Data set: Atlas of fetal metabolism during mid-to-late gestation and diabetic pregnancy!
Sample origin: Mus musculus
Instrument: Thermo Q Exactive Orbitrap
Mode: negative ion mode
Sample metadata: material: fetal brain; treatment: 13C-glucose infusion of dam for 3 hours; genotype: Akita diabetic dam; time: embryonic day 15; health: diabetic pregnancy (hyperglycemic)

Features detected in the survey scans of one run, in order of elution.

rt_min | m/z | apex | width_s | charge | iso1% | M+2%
1.64 | 329.268 | 1.5e5 | 26 | - | - | -
1.64 | 738.490 | 1.3e5 | 24 | - | - | -
1.64 | 619.288 | 1.3e5 | 15 | - | - | -
1.64 | 528.308 | 1.2e5 | 15 | - | - | -
1.64 | 412.188 | 1.1e5 | 18 | - | - | -
1.64 | 270.207 | 1.0e5 | 21 | - | - | -
1.64 | 341.280 | 1.0e5 | 30 | - | - | -
1.64 | 197.153 | 9.3e4 | 15 | - | - | -
1.64 | 239.201 | 8.7e4 | 18 | - | - | -
1.64 | 599.318 | 8.6e4 | 30 | - | - | -
1.64 | 323.269 | 8.2e4 | 24 | - | - | -
1.64 | 307.275 | 7.5e4 | 29 | - | - | -
1.64 | 522.282 | 6.8e4 | 24 | - | - | -
1.64 | 285.206 | 6.3e4 | 18 | - | - | -
1.64 | 373.295 | 6.1e4 | 12 | - | - | -
1.64 | 241.071 | 6.0e4 | 30 | - | - | -
1.64 | 391.247 | 5.9e4 | 26 | - | - | -
1.64 | 369.265 | 5.6e4 | 23 | - | - | -
1.64 | 482.253 | 5.3e4 | 27 | - | - | -
1.64 | 70.317 | 4.9e4 | 15 | - | - | -
1.64 | 344.280 | 4.8e4 | 27 | - | - | -
1.64 | 412.176 | 4.8e4 | 15 | - | - | -
1.64 | 356.280 | 4.2e4 | 18 | - | - | -
1.69 | 265.107 | 2.0e5 | 18 | - | - | -
1.69 | 480.308 | 2.0e5 | 27 | 1 | 31 | -
1.69 | 401.159 | 1.8e5 | 15 | - | - | -
1.69 | 198.185 | 1.6e5 | 18 | - | - | -
1.69 | 183.027 | 1.3e5 | 30 | - | - | -
1.69 | 211.133 | 1.3e5 | 15 | - | - | -
1.69 | 182.936 | 1.2e5 | 48 | - | - | -
1.69 | 720.895 | 9.9e4 | 30 | 2 | 103 | -
1.69 | 253.144 | 9.8e4 | 18 | - | - | -
1.69 | 169.122 | 9.8e4 | 24 | - | - | -
1.69 | 213.149 | 9.3e4 | 15 | - | - | -
1.69 | 462.298 | 8.3e4 | 21 | - | - | -
1.69 | 278.370 | 7.9e4 | 24 | - | - | -
1.69 | 210.149 | 4.9e4 | 24 | - | - | -
1.69 | 239.128 | 4.6e4 | 24 | - | - | -
1.74 | 452.277 | 2.6e5 | 24 | 1 | 20 | -
1.74 | 478.292 | 2.0e5 | 24 | 1 | 26 | -
1.74 | 155.106 | 2.0e5 | 15 | - | - | -
1.74 | 436.282 | 1.4e5 | 24 | - | - | -
1.74 | 308.223 | 1.1e5 | 18 | - | - | -
1.74 | 182.991 | 1.0e5 | 80 | - | - | -
1.74 | 604.324 | 9.7e4 | 24 | - | - | -
1.74 | 326.233 | 9.3e4 | 27 | - | - | -
1.74 | 199.133 | 8.9e4 | 18 | - | - | -
1.74 | 278.124 | 7.4e4 | 21 | - | - | -
1.74 | 270.116 | 7.0e4 | 15 | - | - | -
1.74 | 322.238 | 6.7e4 | 24 | - | - | -
1.74 | 299.222 | 3.8e4 | 12 | - | - | -
1.74 | 537.329 | 3.5e4 | 15 | - | - | -
1.79 | 148.951 | 2.4e5 | 18 | - | - | -
1.79 | 467.159 | 2.1e5 | 12 | - | - | -
1.79 | 409.235 | 1.5e5 | 21 | - | - | -
1.79 | 141.091 | 1.4e5 | 21 | - | - | -
1.79 | 185.117 | 1.3e5 | 24 | - | - | -
1.79 | 343.190 | 1.1e5 | 18 | - | - | -
1.79 | 580.324 | 1.0e5 | 18 | - | - | -
1.79 | 280.289 | 9.8e4 | 27 | - | - | -
1.79 | 184.133 | 6.1e4 | 21 | - | - | -
1.79 | 415.262 | 5.8e4 | 15 | - | - | -
1.79 | 201.148 | 4.4e4 | 24 | - | - | -
1.79 | 99.044 | 4.2e4 | 24 | - | - | -
1.83 | 232.068 | 2.5e5 | 15 | - | - | -
1.83 | 170.117 | 2.4e5 | 30 | - | - | -
1.83 | 554.307 | 2.2e5 | 24 | 1 | 30 | -
1.83 | 528.292 | 1.7e5 | 21 | 1 | 28 | -
1.83 | 242.175 | 1.1e5 | 18 | - | - | -
1.83 | 183.030 | 1.1e5 | 15 | - | - | -
1.83 | 465.143 | 1.1e5 | 18 | - | - | -
1.83 | 255.343 | 1.1e5 | 15 | - | - | -
1.83 | 227.294 | 9.4e4 | 18 | - | - | -
1.83 | 243.159 | 9.3e4 | 21 | - | - | -
1.83 | 257.139 | 7.4e4 | 18 | - | - | -
1.83 | 435.250 | 4.0e4 | 12 | - | - | -
1.89 | 227.176 | 2.3e5 | 15 | - | - | -
1.89 | 171.101 | 1.9e5 | 21 | - | - | -
1.89 | 345.206 | 9.7e4 | 12 | - | - | -
1.89 | 182.954 | 8.9e4 | 28 | - | - | -
1.89 | 187.133 | 7.6e4 | 24 | - | - | -
1.89 | 213.112 | 7.4e4 | 21 | - | - | -
1.94 | 188.037 | 1.7e5 | 9 | - | - | -
1.94 | 917.475 | 1.5e5 | 21 | 2 | 84 | -
1.94 | 173.117 | 1.5e5 | 24 | - | - | -
1.94 | 213.160 | 1.1e5 | 12 | - | - | -
1.94 | 280.310 | 1.0e5 | 21 | - | - | -
1.94 | 903.460 | 9.3e4 | 18 | 2 | 104 | -
1.94 | 218.048 | 9.1e4 | 12 | - | - | -
1.94 | 127.075 | 7.7e4 | 15 | - | - | -
1.94 | 145.122 | 7.0e4 | 15 | - | - | -
1.94 | 185.026 | 6.7e4 | 61 | - | - | -
1.94 | 145.086 | 6.7e4 | 15 | - | - | -
1.94 | 243.123 | 4.3e4 | 24 | - | - | -
1.94 | 186.076 | 3.6e4 | 12 | - | - | -
1.94 | 143.034 | 3.0e4 | 136 | - | - | -
1.98 | 183.101 | 2.2e5 | 15 | - | - | -
1.98 | 172.133 | 2.2e5 | 9 | - | - | -
1.98 | 201.112 | 1.4e5 | 12 | - | - | -
1.98 | 159.065 | 1.4e5 | 13 | - | - | -
